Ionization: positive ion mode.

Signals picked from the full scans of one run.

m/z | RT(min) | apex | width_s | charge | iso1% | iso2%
1081.725 | 17.69 | 3.6e1 | 8 | - | - | -
1210.618 | 17.69 | 3.5e1 | 8 | - | - | -
555.527 | 17.69 | 2.1e1 | 5 | - | - | -
704.658 | 17.69 | 2.0e1 | 6 | - | - | -
907.744 | 17.69 | 1.8e1 | 7 | - | - | -
938.696 | 17.71 | 4.9e1 | 12 | - | - | -
616.536 | 17.71 | 4.2e1 | 13 | - | - | -
1142.622 | 17.71 | 3.1e1 | 5 | - | - | -
635.601 | 17.71 | 3.0e1 | 5 | - | - | -
1450.590 | 17.71 | 2.9e1 | 6 | - | - | -
1013.740 | 17.72 | 4.5e1 | 5 | - | - | -
672.599 | 17.72 | 3.2e1 | 7 | - | - | -
1382.637 | 17.72 | 3.1e1 | 5 | - | - | -
597.568 | 17.72 | 3.1e1 | 6 | - | - | -
553.521 | 17.72 | 2.8e1 | 6 | - | - | -
840.777 | 17.72 | 1.4e1 | 4 | - | - | -
413.251 | 17.72 | 3.6e1 | 7 | - | - | -
1222.661 | 17.72 | 2.8e1 | 3 | - | - | -
922.723 | 17.72 | 1.7e1 | 6 | - | - | -
441.283 | 17.73 | 4.5e1 | 6 | - | - | -
554.526 | 17.73 | 4.5e1 | 8 | - | - | -
822.458 | 17.73 | 4.3e1 | 5 | - | - | -
1314.631 | 17.73 | 3.9e1 | 3 | - | - | -
645.569 | 17.73 | 2.8e1 | 5 | - | - | -
242.922 | 17.73 | 2.5e1 | 6 | - | - | -
706.638 | 17.73 | 2.3e1 | 4 | - | - | -
1285.672 | 17.73 | 2.2e1 | 4 | - | - | -
1586.547 | 17.73 | 1.7e1 | 6 | - | - | -
848.810 | 17.73 | 1.4e1 | 5 | - | - | -
537.879 | 17.74 | 5.0e1 | 11 | - | - | -
821.484 | 17.74 | 4.9e1 | 4 | - | - | -
628.543 | 17.74 | 2.8e1 | 7 | - | - | -
530.808 | 17.74 | 2.4e1 | 4 | - | - | -
612.593 | 17.74 | 1.8e1 | 5 | - | - | -
530.426 | 17.74 | 1.8e1 | 6 | - | - | -
602.524 | 17.75 | 4.3e1 | 9 | - | - | -
1217.668 | 17.75 | 3.4e1 | 4 | - | - | -
652.631 | 17.75 | 3.1e1 | 4 | - | - | -
677.639 | 17.75 | 2.7e1 | 3 | - | - | -
514.844 | 17.75 | 1.9e1 | 3 | - | - | -
568.543 | 17.76 | 4.9e1 | 9 | - | - | -
582.557 | 17.76 | 4.6e1 | 11 | - | - | -
588.515 | 17.76 | 3.6e1 | 9 | - | - | -
526.492 | 17.76 | 3.5e1 | 5 | - | - | -
595.555 | 17.76 | 2.9e1 | 3 | - | - | -
600.506 | 17.76 | 2.8e1 | 5 | - | - | -
572.473 | 17.76 | 2.5e1 | 7 | 1 | 60 | -
679.628 | 17.76 | 2.2e1 | 4 | - | - | -
533.457 | 17.76 | 2.0e1 | 5 | - | - | -
508.908 | 17.76 | 1.8e1 | 3 | - | - | -
617.546 | 17.77 | 2.5e1 | 6 | - | - | -
431.898 | 17.77 | 2.1e1 | 3 | - | - | -
674.612 | 17.78 | 3.9e1 | 11 | - | - | -
522.468 | 17.78 | 3.6e1 | 8 | - | - | -
574.492 | 17.78 | 3.6e1 | 8 | - | - | -
534.469 | 17.78 | 3.5e1 | 8 | - | - | -
586.503 | 17.78 | 3.0e1 | 7 | - | - | -
541.519 | 17.78 | 2.3e1 | 5 | - | - | -
525.488 | 17.78 | 1.9e1 | 4 | - | - | -
462.821 | 17.78 | 1.9e1 | 9 | - | - | -
521.434 | 17.78 | 1.7e1 | 3 | - | - | -
576.510 | 17.79 | 4.5e1 | 4 | - | - | -
647.596 | 17.79 | 3.2e1 | 3 | - | - | -
629.532 | 17.79 | 2.5e1 | 2 | - | - | -
535.459 | 17.79 | 2.4e1 | 2 | - | - | -
105.962 | 17.80 | 4.3e1 | 14 | - | - | -
651.624 | 17.80 | 3.3e1 | 6 | - | - | -
704.613 | 17.81 | 4.1e1 | 5 | - | - | -
215.887 | 17.83 | 2.2e1 | 4 | - | - | -
178.990 | 17.83 | 4.5e1 | 4 | - | - | -
375.779 | 17.83 | 4.2e1 | 4 | - | - | -
126.972 | 17.84 | 3.8e1 | 5 | - | - | -
142.961 | 17.84 | 3.4e1 | 4 | - | - | -
108.969 | 17.84 | 2.2e1 | 3 | - | - | -
130.013 | 17.86 | 2.8e1 | 6 | - | - | -
446.698 | 17.87 | 3.4e1 | 5 | - | - | -
342.794 | 17.87 | 2.9e1 | 5 | - | - | -
458.719 | 17.88 | 4.3e1 | 3 | - | - | -
396.717 | 17.88 | 3.6e1 | 5 | - | - | -
353.828 | 17.89 | 4.5e1 | 3 | - | - | -
312.805 | 17.89 | 3.3e1 | 4 | - | - | -
217.858 | 17.89 | 2.4e1 | 5 | - | - | -
214.887 | 17.89 | 2.3e1 | 4 | - | - | -
558.631 | 17.89 | 1.1e1 | 5 | - | - | -
174.957 | 17.89 | 4.1e1 | 5 | - | - | -
167.985 | 17.89 | 1.1e1 | 8 | - | - | -
102.516 | 17.89 | 9.1e0 | 5 | - | - | -
520.705 | 17.90 | 1.5e1 | 3 | - | - | -
248.857 | 17.90 | 1.1e1 | 5 | - | - | -
145.932 | 17.91 | 4.2e1 | 6 | - | - | -
300.883 | 17.91 | 4.1e1 | 5 | - | - | -
124.961 | 17.91 | 2.1e1 | 9 | - | - | -
294.855 | 17.92 | 1.5e1 | 3 | - | - | -
158.007 | 17.93 | 3.8e1 | 7 | - | - | -
126.967 | 17.93 | 3.0e1 | 8 | - | - | -
155.974 | 17.93 | 2.4e1 | 4 | - | - | -
143.046 | 17.93 | 1.7e1 | 3 | - | - | -
291.846 | 17.93 | 1.7e1 | 4 | - | - | -
421.785 | 17.93 | 1.6e1 | 3 | - | - | -
453.762 | 17.94 | 4.8e1 | 3 | - | - | -
275.875 | 17.94 | 4.5e1 | 5 | - | - | -
112.519 | 17.94 | 8.1e0 | 3 | - | - | -
140.963 | 17.94 | 3.5e1 | 7 | - | - | -
130.015 | 17.94 | 2.5e1 | 8 | - | - | -
138.995 | 17.94 | 2.4e1 | 7 | - | - | -
108.966 | 17.94 | 1.7e1 | 5 | - | - | -
537.685 | 17.94 | 1.5e1 | 3 | - | - | -
363.774 | 17.95 | 4.7e1 | 3 | - | - | -
110.524 | 17.95 | 3.5e1 | 13 | - | - | -
263.865 | 17.95 | 3.5e1 | 4 | - | - | -
131.973 | 17.95 | 2.8e1 | 6 | - | - | -
143.043 | 17.95 | 2.0e1 | 4 | - | - | -
109.025 | 17.95 | 1.7e1 | 4 | - | - | -
151.951 | 17.95 | 1.6e1 | 3 | - | - | -
172.955 | 17.96 | 2.7e1 | 3 | - | - | -
275.887 | 17.98 | 4.4e1 | 6 | - | - | -
144.985 | 17.98 | 4.1e1 | 8 | - | - | -
146.980 | 17.98 | 2.6e1 | 4 | - | - | -
158.002 | 17.98 | 2.5e1 | 5 | - | - | -
102.022 | 17.98 | 1.3e1 | 4 | - | - | -
132.969 | 17.98 | 1.0e1 | 6 | - | - | -
180.997 | 18.00 | 1.5e1 | 5 | - | - | -
206.433 | 18.00 | 1.2e1 | 5 | - | - | -
153.001 | 18.00 | 2.1e1 | 4 | - | - | -
138.999 | 18.00 | 1.8e1 | 3 | - | - | -
109.028 | 18.00 | 1.7e1 | 6 | - | - | -
422.775 | 18.00 | 1.1e1 | 3 | - | - | -
248.897 | 18.01 | 9.7e0 | 4 | - | - | -
414.723 | 18.02 | 4.6e1 | 3 | - | - | -
455.739 | 18.02 | 2.9e1 | 8 | - | - | -
223.907 | 18.02 | 1.7e1 | 8 | - | - | -
199.986 | 18.02 | 1.6e1 | 6 | - | - | -
127.460 | 18.02 | 1.5e1 | 9 | - | - | -
176.971 | 18.02 | 1.1e1 | 9 | - | - | -
293.836 | 18.03 | 4.1e1 | 7 | - | - | -
285.886 | 18.03 | 1.6e1 | 3 | - | - | -
125.475 | 18.03 | 1.5e1 | 14 | - | - | -
409.765 | 18.04 | 1.6e1 | 3 | - | - | -
225.893 | 18.04 | 1.4e1 | 5 | - | - | -
148.473 | 18.04 | 9.9e0 | 7 | - | - | -
122.966 | 18.04 | 8.1e0 | 5 | - | - | -
410.759 | 18.05 | 2.8e1 | 3 | - | - | -
532.649 | 18.05 | 1.1e1 | 4 | - | - | -
246.401 | 18.05 | 9.9e0 | 4 | - | - | -
108.961 | 18.05 | 6.1e0 | 5 | - | - | -
310.834 | 18.06 | 3.1e1 | 4 | - | - | -
133.976 | 18.06 | 1.7e1 | 4 | - | - | -
137.993 | 18.06 | 1.2e1 | 5 | - | - | -
183.983 | 18.07 | 2.1e1 | 5 | - | - | -
127.973 | 18.07 | 1.4e1 | 4 | - | - | -
144.937 | 18.07 | 1.1e1 | 9 | - | - | -
603.570 | 18.07 | 1.1e1 | 5 | - | - | -
145.986 | 18.07 | 9.3e0 | 3 | - | - | -
224.412 | 18.07 | 8.1e0 | 5 | - | - | -
165.449 | 18.08 | 3.4e1 | 11 | - | - | -
117.965 | 18.08 | 1.3e1 | 3 | - | - | -
336.834 | 18.09 | 1.8e1 | 4 | - | - | -
136.469 | 18.09 | 9.1e0 | 4 | - | - | -
166.449 | 18.09 | 7.0e0 | 3 | - | - | -
310.840 | 18.10 | 3.4e1 | 10 | - | - | -
304.873 | 18.10 | 2.3e1 | 4 | - | - | -
277.858 | 18.10 | 1.6e1 | 2 | - | - | -
271.882 | 18.10 | 1.1e1 | 6 | - | - | -
100.016 | 18.10 | 6.6e0 | 2 | - | - | -
275.878 | 18.11 | 2.7e1 | 3 | - | - | -
256.886 | 18.11 | 1.9e1 | 6 | - | - | -
133.973 | 18.11 | 1.4e1 | 3 | - | - | -
115.970 | 18.12 | 3.8e1 | 9 | - | - | -
149.956 | 18.12 | 1.8e1 | 5 | - | - | -
607.615 | 18.12 | 7.1e0 | 3 | - | - | -
112.024 | 18.13 | 2.3e1 | 5 | - | - | -
131.938 | 18.13 | 1.7e1 | 5 | - | - | -
130.010 | 18.13 | 1.3e1 | 8 | - | - | -
494.790 | 18.13 | 7.1e0 | 3 | - | - | -
494.693 | 18.13 | 6.4e0 | 7 | - | - | -
184.983 | 18.14 | 2.4e1 | 4 | - | - | -
417.733 | 18.14 | 1.0e1 | 2 | - | - | -
101.969 | 18.14 | 7.1e0 | 6 | - | - | -
112.020 | 18.15 | 1.7e1 | 6 | - | - | -
223.906 | 18.15 | 1.3e1 | 3 | - | - | -
338.834 | 18.16 | 3.4e1 | 7 | - | - | -
211.922 | 18.16 | 7.7e0 | 5 | - | - | -
572.633 | 18.16 | 7.1e0 | 4 | - | - | -
294.847 | 18.17 | 1.1e1 | 4 | - | - | -
153.947 | 18.18 | 1.0e1 | 5 | - | - | -
525.709 | 18.18 | 6.1e0 | 5 | - | - | -
112.967 | 18.19 | 3.6e1 | 6 | - | - | -
158.003 | 18.19 | 1.7e1 | 4 | - | - | -
169.981 | 18.19 | 1.3e1 | 3 | - | - | -
365.772 | 18.20 | 6.1e0 | 4 | - | - | -
263.861 | 18.21 | 3.3e1 | 6 | - | - | -
234.938 | 18.21 | 3.1e1 | 6 | - | - | -
165.448 | 18.21 | 2.1e1 | 5 | - | - | -
509.695 | 18.21 | 1.2e1 | 5 | - | - | -
144.985 | 18.21 | 1.7e1 | 3 | - | - | -
137.966 | 18.21 | 7.1e0 | 11 | - | - | -
166.443 | 18.21 | 6.1e0 | 4 | - | - | -
103.958 | 18.22 | 1.0e1 | 4 | - | - | -
101.513 | 18.22 | 6.1e0 | 5 | - | - | -
241.881 | 18.23 | 2.5e1 | 5 | - | - | -
